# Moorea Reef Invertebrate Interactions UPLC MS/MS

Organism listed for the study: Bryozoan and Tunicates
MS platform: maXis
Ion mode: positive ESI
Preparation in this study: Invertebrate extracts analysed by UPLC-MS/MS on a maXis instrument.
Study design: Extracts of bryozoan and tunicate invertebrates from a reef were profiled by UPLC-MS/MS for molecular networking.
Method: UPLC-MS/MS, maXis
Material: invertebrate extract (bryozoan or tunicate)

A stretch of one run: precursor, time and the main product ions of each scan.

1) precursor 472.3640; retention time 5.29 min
"质荷比","相对强度"
"472.357","1000"
"394.848","492"
"235.146","418"
"102.051","381"
"311.281","358"
"237.092","321"
"359.061","321"
"352.372","313"
"109.073","306"
"133.984","306"
"387.101","306"
"295.160","299"
"186.983","291"
"330.869","291"
"256.257","284"
"293.263","284"
"242.913","276"
"399.108","276"
"318.324","269"
"360.921","261"
"159.062","254"
"189.102","239"
"292.902","224"
"334.908","224"
"413.824","216"
"426.881","202"
"454.303","202"
"327.182","187"
"98.021","179"
"256.750","172"
"357.908","149"
"314.867","104"

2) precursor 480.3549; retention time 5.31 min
"质荷比","相对强度"
"319.299","1000"
"318.293","922"
"184.073","617"
"420.842","475"
"282.283","461"
"261.988","440"
"102.060","397"
"258.945","397"
"296.306","397"
"318.300","390"
"401.827","376"
"205.196","369"
"396.855","369"
"426.335","362"
"266.268","354"
"422.876","354"
"406.213","347"
"252.150","333"
"392.835","326"
"141.093","319"
"230.101","312"
"292.120","312"
"254.290","305"
"373.879","305"
"224.115","298"
"284.233","291"
"438.820","291"
"341.235","284"
"399.327","284"
"104.076","277"
"149.131","277"
"369.263","277"
"462.839","277"
"78.920","270"
"165.121","270"
"480.352","270"

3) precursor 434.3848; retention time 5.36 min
"质荷比","相对强度"
"434.383","1000"
"328.323","798"
"329.329","780"
"143.089","578"
"166.037","578"
"339.180","542"
"95.050","532"
"102.989","514"
"281.141","468"
"303.122","468"
"279.906","449"
"282.849","440"
"284.293","440"
"372.343","431"
"320.055","422"
"349.797","422"
"135.072","413"
"360.864","413"
"132.091","395"
"149.094","395"
"276.903","395"
"358.921","395"
"147.063","385"
"276.232","385"
"115.114","376"
"137.110","376"
"201.091","376"
"357.231","376"
"295.867","358"
"119.085","349"
"324.295","349"
"359.219","349"
"378.272","339"
"390.866","339"
"178.934","330"
"351.145","330"

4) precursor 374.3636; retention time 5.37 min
"质荷比","相对强度"
"312.323","1000"
"374.367","674"
"336.873","317"
"146.117","294"
"249.947","290"
"340.985","262"
"289.142","249"
"254.207","244"
"95.085","235"
"252.087","217"
"291.888","217"
"135.112","208"
"150.916","208"
"144.099","204"
"311.315","199"
"313.368","199"
"141.064","195"
"203.022","190"
"309.038","190"
"313.199","190"
"346.368","190"
"353.186","190"
"356.345","190"
"227.957","181"
"241.059","181"
"104.108","177"
"220.060","177"
"166.135","172"
"276.896","172"
"281.076","172"
"313.337","167"
"336.906","167"
"269.261","163"
"354.885","158"
"372.361","158"
"236.979","149"

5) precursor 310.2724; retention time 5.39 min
"质荷比","相对强度"
"294.920","1000"
"175.887","615"
"222.944","604"
"248.948","593"
"252.946","593"
"132.086","571"
"97.097","561"
"141.045","539"
"159.996","539"
"251.175","539"
"213.106","505"
"230.989","505"
"261.145","505"
"179.075","494"
"205.193","494"
"280.199","494"
"260.936","483"
"165.062","472"
"258.912","472"
"268.919","461"
"170.111","439"
"270.925","439"
"264.929","428"
"274.924","428"
"201.009","417"
"233.119","417"
"196.916","396"
"292.892","396"
"149.113","374"
"161.095","363"
"214.929","363"
"229.112","363"
"194.024","330"
"275.049","330"
"228.291","308"
"258.890","264"

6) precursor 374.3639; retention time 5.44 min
"质荷比","相对强度"
"312.327","1000"
"374.363","906"
"354.891","343"
"252.924","257"
"263.877","253"
"356.360","249"
"310.305","233"
"205.906","229"
"248.951","224"
"102.091","220"
"286.329","216"
"328.309","216"
"249.934","212"
"252.997","212"
"338.689","212"
"232.897","208"
"143.094","204"
"150.120","200"
"266.033","200"
"187.024","196"
"212.929","196"
"314.326","196"
"178.020","192"
"246.791","192"
"308.920","192"
"251.197","188"
"338.874","184"
"348.872","184"
"187.963","180"
"355.361","180"
"324.285","176"
"325.048","176"
"355.898","176"
"357.886","176"
"291.749","171"
"318.303","171"

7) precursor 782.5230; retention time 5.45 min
"质荷比","相对强度"
"368.312","1000"
"369.317","287"
"437.199","129"
"632.462","86"
"346.276","81"
"563.031","78"
"622.725","73"
"184.069","71"
"344.955","68"
"455.167","68"
"438.189","67"
"608.857","67"
"342.047","65"
"578.531","65"
"333.054","61"
"304.850","58"
"354.282","58"
"437.162","58"
"718.039","56"
"366.215","50"
"387.171","50"
"476.232","50"
"562.790","50"
"680.764","50"
"439.206","46"
"620.771","46"
"679.265","46"
"366.303","44"
"370.325","44"
"557.133","41"
"648.691","41"
"144.951","40"
"161.095","40"
"369.373","40"
"685.422","36"
"369.412","34"

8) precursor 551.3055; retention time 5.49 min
"质荷比","相对强度"
"453.328","1000"
"454.339","497"
"435.323","479"
"437.194","379"
"455.180","349"
"289.217","331"
"114.963","302"
"321.972","296"
"281.046","284"
"445.338","284"
"147.119","278"
"169.102","278"
"314.214","278"
"472.347","278"
"358.175","272"
"396.331","272"
"125.124","266"
"251.210","260"
"282.177","260"
"373.114","260"
"549.202","260"
"115.961","254"
"283.170","254"
"121.114","249"
"456.237","249"
"201.164","237"
"277.082","237"
"363.279","237"
"395.326","237"
"359.155","231"
"360.011","231"
"486.325","231"
"282.281","225"
"362.180","225"
"395.472","225"
"521.239","225"

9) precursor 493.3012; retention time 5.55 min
"质荷比","相对强度"
"184.075","1000"
"335.982","314"
"384.861","314"
"142.051","286"
"220.934","276"
"216.089","262"
"206.097","257"
"353.893","248"
"314.274","243"
"431.223","238"
"185.076","233"
"328.893","229"
"109.100","214"
"181.019","214"
"370.893","209"
"432.227","205"
"123.143","195"
"207.172","195"
"296.956","195"
"224.055","190"
"293.222","190"
"427.830","190"
"176.149","186"
"214.990","186"
"244.104","186"
"182.031","181"
"286.275","181"
"325.199","181"
"477.448","181"
"148.109","176"
"205.065","176"
"231.191","176"
"257.050","176"
"314.314","176"
"337.041","176"
"417.855","176"

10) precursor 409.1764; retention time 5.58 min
"质荷比","相对强度"
"409.174","1000"
"322.311","964"
"352.878","759"
"305.152","679"
"370.881","625"
"310.958","607"
"184.087","527"
"97.097","482"
"224.905","455"
"299.185","447"
"206.069","402"
"257.264","402"
"294.955","402"
"119.081","393"
"308.902","393"
"389.856","393"
"104.110","384"
"222.036","384"
"291.824","384"
"144.102","366"
"113.068","348"
"251.165","348"
"312.362","348"
"333.032","348"
"210.890","339"
"329.182","339"
"350.850","339"
"334.857","330"
"339.220","322"
"407.283","322"
"301.142","303"
"341.852","303"
"387.210","303"
"253.190","295"
"170.927","286"
"231.893","286"

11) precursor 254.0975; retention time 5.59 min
"质荷比","相对强度"
"135.081","1000"
"234.951","994"
"236.952","597"
"107.085","521"
"185.008","503"
"159.002","444"
"216.939","444"
"167.064","404"
"119.085","374"
"165.060","357"
"235.173","345"
"132.043","322"
"183.030","316"
"191.938","316"
"113.094","304"
"209.020","292"
"194.909","287"
"208.807","287"
"213.004","287"
"123.042","275"
"158.015","269"
"146.981","263"
"147.111","257"
"235.949","251"
"111.967","246"
"170.018","234"
"149.062","228"
"198.919","228"
"185.899","222"
"215.999","216"
"121.033","211"
"222.940","211"
"131.981","205"
"179.070","205"
"197.022","199"
"237.944","199"

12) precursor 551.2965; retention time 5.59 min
"质荷比","相对强度"
"549.202","1000"
"438.204","368"
"323.136","290"
"110.108","281"
"526.880","254"
"173.097","250"
"437.190","250"
"343.037","246"
"454.502","241"
"386.901","232"
"545.960","232"
"193.933","224"
"221.183","224"
"393.355","224"
"199.172","219"
"224.997","219"
"239.010","219"
"222.122","211"
"458.215","211"
"472.343","211"
"223.148","206"
"249.056","206"
"350.888","206"
"251.210","202"
"453.408","202"
"326.287","189"
"432.269","189"
"347.669","180"
"393.170","180"
"450.550","180"
"489.902","175"
"293.096","171"
"314.239","171"
"163.101","167"
"293.018","162"
"408.268","162"

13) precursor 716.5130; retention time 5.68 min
"质荷比","相对强度"
"368.313","1000"
"302.302","899"
"437.190","228"
"303.307","216"
"369.320","156"
"302.113","120"
"324.285","113"
"312.999","97"
"107.975","88"
"105.070","87"
"201.167","87"
"453.023","87"
"104.102","85"
"469.024","83"
"210.238","81"
"246.072","81"
"304.312","81"
"541.484","81"
"477.170","80"
"125.002","76"
"573.219","69"
"537.133","67"
"585.854","67"
"603.162","65"
"651.216","64"
"370.315","62"
"430.851","62"
"132.823","60"
"535.503","60"
"371.379","58"
"599.144","58"
"259.136","57"
"467.870","57"
"589.760","57"
"184.073","55"
"524.167","55"

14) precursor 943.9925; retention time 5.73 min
"质荷比","相对强度"
"943.995","1000"
"808.174","403"
"115.038","380"
"447.196","357"
"374.368","341"
"157.131","333"
"710.237","333"
"522.248","326"
"815.672","318"
"445.779","310"
"685.173","310"
"875.336","302"
"423.313","295"
"753.663","295"
"714.633","287"
"463.861","279"
"840.564","279"
"736.199","264"
"865.917","256"
"312.257","248"
"399.188","240"
"468.326","240"
"689.882","240"
"816.081","240"
"424.271","233"
"684.918","233"
"863.098","233"
"438.394","225"
"437.200","217"
"553.244","202"
"794.616","202"
"173.103","194"
"938.361","171"
"835.618","163"
"912.063","147"
"816.809","140"

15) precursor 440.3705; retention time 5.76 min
"质荷比","相对强度"
"440.368","1000"
"380.347","280"
"376.310","207"
"438.196","204"
"313.907","145"
"338.336","137"
"204.123","132"
"240.267","129"
"136.073","126"
"242.145","126"
"337.315","126"
"272.910","124"
"157.106","121"
"251.235","121"
"303.123","121"
"437.194","118"
"105.071","113"
"132.996","113"
"184.095","113"
"415.902","113"
"222.905","110"
"248.973","110"
"261.103","110"
"283.941","110"
"435.837","110"
"186.040","108"
"210.189","108"
"285.192","108"
"383.174","108"
"122.018","105"
"352.921","105"
"355.943","105"
"132.098","102"
"217.079","102"
"341.172","99"
"368.300","99"

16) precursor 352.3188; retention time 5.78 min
"质荷比","相对强度"
"352.320","1000"
"218.893","861"
"231.960","778"
"109.100","750"
"136.073","722"
"222.110","722"
"255.935","708"
"135.079","681"
"98.917","667"
"131.004","653"
"269.898","653"
"313.210","653"
"230.212","639"
"263.090","611"
"249.991","597"
"133.099","583"
"293.219","583"
"303.165","583"
"176.080","556"
"214.916","556"
"240.168","556"
"336.325","556"
"219.933","542"
"255.996","542"
"250.939","514"
"286.877","500"
"242.904","486"
"251.907","486"
"252.276","486"
"286.130","486"
"338.335","486"
"106.084","472"
"192.884","472"
"290.907","472"
"248.929","444"
"317.941","444"

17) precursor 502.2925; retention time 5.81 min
"质荷比","相对强度"
"500.391","1000"
"438.194","724"
"437.190","657"
"303.064","581"
"374.671","524"
"414.257","524"
"95.085","495"
"301.211","495"
"350.880","495"
"103.112","486"
"104.106","486"
"200.153","476"
"179.189","457"
"173.013","448"
"150.098","438"
"199.054","438"
"211.127","438"
"215.175","438"
"221.044","438"
"239.161","438"
"305.955","438"
"362.274","438"
"422.241","438"
"453.167","438"
"193.100","428"
"407.090","428"
"108.955","419"
"135.075","419"
"151.121","419"
"468.809","419"
"120.963","409"
"199.152","409"
"263.119","409"
"444.411","409"
"157.101","400"
"228.231","400"

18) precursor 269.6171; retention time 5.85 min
"质荷比","相对强度"
"107.082","1000"
"154.999","870"
"135.082","783"
"147.036","707"
"178.056","707"
"105.109","674"
"208.003","652"
"142.044","641"
"123.117","630"
"124.991","620"
"180.948","598"
"205.076","598"
"154.935","587"
"228.965","587"
"102.015","576"
"156.041","576"
"127.166","565"
"252.969","565"
"266.118","565"
"98.978","554"
"110.976","554"
"251.948","554"
"94.022","543"
"158.085","543"
"99.039","522"
"140.923","522"
"118.922","511"
"169.045","511"
"119.083","500"
"158.997","500"
"181.069","500"
"192.953","500"
"242.919","500"
"244.938","500"
"105.069","446"
"114.092","435"

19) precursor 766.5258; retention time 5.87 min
"质荷比","相对强度"
"437.191","1000"
"184.074","556"
"438.194","434"
"352.312","185"
"439.199","134"
"438.233","108"
"458.411","106"
"257.222","100"
"578.599","95"
"406.910","86"
"134.124","82"
"267.216","82"
"286.942","82"
"467.901","79"
"708.304","79"
"248.083","77"
"353.291","77"
"531.241","77"
"349.150","75"
"482.368","75"
"451.205","73"
"564.292","73"
"580.198","73"
"425.276","72"
"566.307","72"
"578.532","72"
"368.194","70"
"281.023","68"
"391.114","68"
"435.401","68"
"564.325","68"
"178.113","66"
"246.176","66"
"353.321","66"
"528.800","66"
"649.021","66"

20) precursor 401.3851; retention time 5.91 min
"质荷比","相对强度"
"338.340","1000"
"339.341","232"
"338.287","102"
"102.090","89"
"296.299","72"
"340.344","66"
"341.173","61"
"379.205","61"
"159.106","58"
"337.328","58"
"296.333","55"
"324.206","55"
"391.374","55"
"180.951","54"
"197.042","54"
"249.080","54"
"199.054","53"
"361.167","53"
"88.076","50"
"133.099","50"
"184.072","50"
"198.964","50"
"250.998","50"
"266.881","50"
"313.340","50"
"195.846","49"
"263.044","49"
"280.256","49"
"331.198","48"
"336.851","48"
"398.369","48"
"162.109","47"
"265.265","47"
"306.868","47"
"335.709","47"
"111.114","46"

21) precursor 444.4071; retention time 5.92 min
"质荷比","相对强度"
"382.368","1000"
"444.408","808"
"442.384","328"
"380.355","300"
"383.375","268"
"327.895","256"
"175.144","220"
"289.095","208"
"414.342","208"
"357.160","204"
"241.118","200"
"93.067","196"
"336.822","196"
"363.303","192"
"178.921","188"
"310.355","188"
"153.118","184"
"215.062","184"
"331.206","184"
"171.119","180"
"331.177","176"
"358.360","172"
"383.158","172"
"367.190","168"
"383.415","168"
"336.851","164"
"338.344","164"
"136.937","160"
"334.755","160"
"434.944","160"
"354.331","152"
"116.070","148"
"358.835","148"
"308.193","144"
"340.875","144"
"188.141","136"

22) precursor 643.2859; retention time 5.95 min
"质荷比","相对强度"
"283.017","1000"
"361.272","604"
"203.178","520"
"214.984","327"
"643.281","327"
"183.073","297"
"385.276","292"
"286.026","287"
"338.304","262"
"149.125","257"
"144.042","252"
"357.081","252"
"456.883","252"
"131.078","243"
"358.066","233"
"603.299","233"
"117.948","223"
"203.059","223"
"365.139","223"
"621.346","223"
"325.278","218"
"481.241","218"
"371.157","208"
"466.869","208"
"567.343","208"
"231.040","203"
"302.030","203"
"560.749","203"
"563.267","203"
"352.320","198"
"473.952","198"
"641.276","198"
"184.069","193"
"497.148","193"
"515.835","193"
"575.779","193"

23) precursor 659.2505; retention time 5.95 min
"质荷比","相对强度"
"479.188","1000"
"497.194","667"
"659.246","667"
"352.315","574"
"300.142","457"
"345.196","457"
"220.825","434"
"352.357","426"
"378.340","411"
"465.988","403"
"172.115","395"
"393.284","395"
"169.093","380"
"194.870","380"
"183.039","372"
"370.249","372"
"484.650","364"
"298.978","357"
"317.026","349"
"445.884","349"
"420.837","341"
"562.790","341"
"186.184","333"
"338.307","333"
"282.190","326"
"368.281","326"
"423.166","326"
"78.892","318"
"283.177","318"
"510.847","318"
"123.070","310"
"157.137","310"
"343.734","310"
"379.340","310"
"316.988","302"
"343.199","302"

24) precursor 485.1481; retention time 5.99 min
"质荷比","相对强度"
"485.143","1000"
"382.377","589"
"184.071","527"
"104.108","473"
"96.036","442"
"352.857","426"
"235.078","418"
"145.994","411"
"45.901","403"
"234.987","403"
"311.249","380"
"399.302","380"
"240.920","372"
"283.957","372"
"214.950","364"
"228.060","357"
"124.116","349"
"286.308","349"
"334.344","349"
"409.916","349"
"327.891","341"
"420.168","341"
"157.026","326"
"312.861","326"
"380.337","326"
"258.279","318"
"381.983","318"
"99.000","310"
"131.019","310"
"378.071","310"
"426.379","310"
"190.033","302"
"326.182","302"
"293.051","294"
"299.253","294"
"333.170","294"

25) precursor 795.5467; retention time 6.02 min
"质荷比","相对强度"
"184.072","1000"
"795.548","588"
"379.335","392"
"749.502","372"
"158.964","344"
"378.114","331"
"437.177","331"
"222.151","311"
"286.096","311"
"489.897","311"
"723.614","311"
"682.712","291"
"363.260","284"
"793.433","277"
"397.338","270"
"593.588","270"
"185.079","257"
"333.196","257"
"682.005","257"
"697.120","257"
"179.874","250"
"352.316","250"
"438.207","250"
"479.236","250"
"244.123","243"
"437.204","243"
"230.095","230"
"345.995","230"
"378.361","230"
"485.146","216"
"435.143","209"
"475.807","209"
"526.287","209"
"587.965","209"
"648.094","209"
"696.181","209"

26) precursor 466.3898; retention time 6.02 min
"质荷比","相对强度"
"466.386","1000"
"200.198","264"
"325.276","241"
"319.240","177"
"300.670","171"
"354.839","162"
"352.312","148"
"331.191","142"
"155.012","139"
"156.036","139"
"187.154","139"
"464.402","139"
"286.248","133"
"395.184","133"
"200.105","130"
"388.040","130"
"185.043","128"
"424.476","128"
"330.294","125"
"378.829","119"
"452.211","116"
"90.948","113"
"370.880","113"
"222.911","110"
"338.898","110"
"369.878","110"
"251.229","107"
"275.898","107"
"374.818","107"
"297.015","104"
"324.837","104"
"184.070","101"
"300.059","101"
"313.263","99"
"437.220","99"
"285.209","96"

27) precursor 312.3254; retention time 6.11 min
"质荷比","相对强度"
"258.277","1000"
"294.911","1000"
"294.326","797"
"121.064","753"
"312.325","753"
"188.928","739"
"242.033","710"
"82.922","652"
"136.937","638"
"295.331","638"
"111.083","623"
"142.056","623"
"176.942","623"
"95.085","609"
"111.969","609"
"135.959","609"
"276.908","609"
"277.907","609"
"125.002","594"
"199.127","580"
"264.903","580"
"297.876","580"
"117.069","565"
"123.112","565"
"133.106","565"
"240.297","565"
"286.911","565"
"184.068","551"
"229.109","551"
"276.940","551"
"159.067","536"
"100.079","522"
"137.135","522"
"258.928","522"
"189.891","507"
"219.088","507"

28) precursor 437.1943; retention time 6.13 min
"质荷比","相对强度"
"266.285","1000"
"437.191","570"
"296.713","367"
"356.840","367"
"255.916","348"
"273.189","323"
"364.273","310"
"195.064","297"
"105.073","291"
"111.121","279"
"145.099","272"
"155.009","272"
"262.961","272"
"266.040","266"
"378.841","266"
"243.148","260"
"284.292","260"
"392.870","260"
"259.063","247"
"303.117","247"
"109.098","240"
"192.106","240"
"309.161","240"
"328.021","240"
"420.278","240"
"268.283","234"
"142.937","228"
"322.900","222"
"331.209","222"
"256.078","215"
"356.889","215"
"277.194","209"
"391.846","209"
"251.005","203"
"262.213","203"
"267.287","203"

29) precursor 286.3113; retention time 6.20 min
"质荷比","相对强度"
"284.330","1000"
"136.931","357"
"268.297","253"
"93.069","235"
"269.914","199"
"234.951","188"
"154.943","177"
"110.976","166"
"79.074","162"
"190.955","162"
"238.251","159"
"269.310","159"
"222.913","148"
"118.946","144"
"174.143","144"
"259.008","126"
"118.911","119"
"274.008","116"
"224.180","112"
"225.953","112"
"256.269","108"
"105.099","105"
"132.867","105"
"184.070","87"
"174.942","72"
"95.023","61"
"170.911","51"
"182.799","43"
"199.197","18"

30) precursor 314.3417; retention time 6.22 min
"质荷比","相对强度"
"258.278","1000"
"240.267","435"
"314.338","414"
"136.935","271"
"294.916","189"
"269.930","174"
"226.168","151"
"160.079","148"
"308.870","148"
"202.216","143"
"227.159","143"
"240.096","128"
"128.141","123"
"194.978","123"
"295.060","120"
"312.318","120"
"225.110","118"
"255.162","118"
"135.882","113"
"155.086","113"
"269.894","110"
"117.075","107"
"166.964","107"
"185.040","107"
"252.908","105"
"311.178","105"
"105.072","102"
"145.104","97"
"171.036","95"
"213.065","95"
"227.927","95"
"234.944","95"
"312.369","95"
"116.974","92"
"208.907","92"
"212.229","92"

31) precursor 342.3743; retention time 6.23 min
"质荷比","相对强度"
"342.374","1000"
"174.182","393"
"230.255","355"
"161.092","317"
"296.219","306"
"100.938","290"
"154.942","290"
"213.237","285"
"121.099","269"
"297.065","263"
"179.101","253"
"298.321","253"
"303.088","247"
"250.866","237"
"324.349","231"
"332.212","231"
"175.070","215"
"212.235","215"
"172.950","204"
"214.163","204"
"220.881","204"
"227.051","199"
"251.039","199"
"224.904","183"
"156.172","172"
"286.315","167"
"296.325","167"
"283.257","161"
"284.842","161"
"312.330","161"
"325.238","145"
"180.224","129"
"172.164","113"
"286.975","113"
"207.848","108"
"340.045","108"

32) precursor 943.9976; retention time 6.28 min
"质荷比","相对强度"
"203.084","1000"
"580.273","869"
"495.309","836"
"285.212","820"
"507.261","803"
"768.206","705"
"305.169","689"
"674.768","689"
"877.313","656"
"333.203","607"
"506.303","590"
"570.241","590"
"545.806","574"
"544.325","558"
"803.025","541"
"463.304","508"
"758.655","508"
"670.342","492"
"698.707","492"
"480.382","476"
"482.249","443"
"881.135","443"
"682.571","377"
"877.484","377"
"878.492","328"
"927.225","328"
"358.292","312"
"925.554","312"
"480.194","246"
"891.723","246"
"817.103","230"
"478.883","213"
"438.273","197"
"353.014","164"
"832.738","164"
"580.408","98"

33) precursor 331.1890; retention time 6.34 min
"质荷比","相对强度"
"311.313","1000"
"136.930","450"
"296.864","361"
"107.087","282"
"263.877","282"
"119.086","262"
"215.125","252"
"260.916","252"
"219.043","248"
"312.321","248"
"313.336","228"
"234.950","213"
"271.187","213"
"154.999","198"
"204.049","198"
"224.908","198"
"66.045","193"
"192.954","193"
"235.869","193"
"106.086","183"
"208.985","168"
"214.907","168"
"176.038","163"
"212.204","163"
"298.903","153"
"179.968","149"
"310.316","149"
"149.159","134"
"229.968","134"
"282.311","134"
"184.071","124"
"241.779","124"
"254.902","99"
"281.296","94"
"276.136","89"
"329.326","74"

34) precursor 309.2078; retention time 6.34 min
"质荷比","相对强度"
"161.100","1000"
"136.929","974"
"115.037","894"
"307.298","596"
"118.935","544"
"240.948","535"
"171.052","518"
"175.106","518"
"198.970","518"
"67.082","465"
"118.916","456"
"131.085","412"
"165.129","412"
"230.995","412"
"251.080","412"
"140.923","404"
"137.072","395"
"227.147","395"
"246.987","395"
"230.019","386"
"278.945","386"
"284.185","377"
"154.941","368"
"133.106","351"
"156.894","351"
"197.047","351"
"221.115","351"
"272.959","351"
"151.067","342"
"162.101","342"
"180.954","342"
"193.122","342"
"149.096","333"
"226.845","333"
"142.939","324"
"259.921","324"

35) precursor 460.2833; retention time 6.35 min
"质荷比","相对强度"
"417.233","1000"
"419.254","973"
"176.990","540"
"120.970","487"
"373.175","348"
"420.257","295"
"339.283","268"
"189.162","263"
"338.345","259"
"420.286","259"
"154.945","245"
"360.804","232"
"157.104","223"
"300.290","223"
"209.046","219"
"173.040","214"
"215.073","214"
"401.252","214"
"242.922","210"
"267.034","205"
"133.103","196"
"236.150","196"
"398.333","196"
"416.904","196"
"252.994","192"
"417.286","192"
"190.082","188"
"351.141","188"
"417.055","188"
"166.058","183"
"353.171","183"
"355.155","183"
"458.219","183"
"321.123","179"
"390.206","179"
"399.211","179"

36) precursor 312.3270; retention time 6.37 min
"质荷比","相对强度"
"310.346","1000"
"312.325","721"
"294.922","260"
"245.941","208"
"268.293","204"
"180.959","200"
"214.993","200"
"170.015","189"
"212.981","185"
"281.826","181"
"299.901","181"
"198.978","177"
"228.977","174"
"247.910","174"
"294.340","166"
"296.942","162"
"302.856","162"
"149.128","158"
"210.965","158"
"136.930","155"
"155.061","155"
"173.126","155"
"209.918","155"
"102.087","151"
"234.947","151"
"241.010","151"
"251.131","151"
"276.891","151"
"294.312","151"
"176.910","143"
"264.964","143"
"164.904","136"
"172.948","132"
"295.912","132"
"201.119","125"
"253.098","117"

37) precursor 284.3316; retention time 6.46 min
"质荷比","相对强度"
"284.329","1000"
"136.931","335"
"172.953","150"
"174.927","136"
"225.024","134"
"174.054","125"
"214.985","120"
"106.068","115"
"121.022","111"
"171.015","111"
"83.994","109"
"192.953","109"
"148.982","104"
"154.941","104"
"228.225","104"
"210.967","99"
"228.980","97"
"222.988","95"
"137.010","92"
"244.014","92"
"254.915","90"
"162.948","88"
"191.977","88"
"118.039","85"
"203.025","85"
"216.982","85"
"132.098","81"
"216.941","79"
"218.964","76"
"184.065","74"
"220.013","74"
"167.033","72"
"125.913","69"
"235.948","67"
"218.849","65"
"262.919","65"

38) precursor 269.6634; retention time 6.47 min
"质荷比","相对强度"
"154.944","1000"
"214.990","947"
"141.048","733"
"213.966","720"
"174.033","680"
"208.000","680"
"227.165","680"
"228.225","667"
"104.104","653"
"115.003","653"
"194.970","653"
"196.936","626"
"230.243","626"
"205.014","613"
"158.971","586"
"224.935","586"
"166.063","573"
"229.890","573"
"252.953","547"
"105.111","533"
"113.094","507"
"136.927","493"
"236.985","493"
"176.225","467"
"258.007","467"
"112.988","453"
"197.012","440"
"172.076","400"
"184.076","400"
"226.854","387"
"172.948","347"
"210.965","347"
"234.947","320"
"183.111","293"
"162.951","253"
"175.118","227"

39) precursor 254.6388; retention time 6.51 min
"质荷比","相对强度"
"234.951","1000"
"236.947","783"
"167.038","699"
"150.003","590"
"149.106","566"
"233.061","530"
"212.940","518"
"216.936","506"
"230.931","506"
"159.011","470"
"199.945","470"
"171.963","458"
"241.072","446"
"131.000","434"
"148.088","434"
"170.007","434"
"213.233","422"
"235.151","410"
"179.989","398"
"252.949","398"
"235.936","374"
"186.923","301"
"220.098","289"
"109.096","277"
"207.040","277"
"118.043","229"
"198.118","193"
"231.100","96"
"189.874","60"

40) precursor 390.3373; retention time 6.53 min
"质荷比","相对强度"
"256.263","1000"
"97.029","240"
"356.367","236"
"261.164","224"
"275.155","216"
"119.926","204"
"192.956","204"
"379.139","196"
"150.020","192"
"95.023","188"
"296.172","188"
"268.299","180"
"350.864","176"
"149.023","172"
"257.268","168"
"321.166","168"
"369.213","168"
"284.296","160"
"300.907","160"
"88.082","156"
"242.129","156"
"312.886","152"
"374.848","152"
"115.034","148"
"171.005","148"
"319.201","148"
"260.929","144"
"284.886","144"
"92.034","140"
"145.102","140"
"184.073","140"
"251.008","140"
"274.970","140"
"258.265","136"
"296.285","136"
"333.181","136"
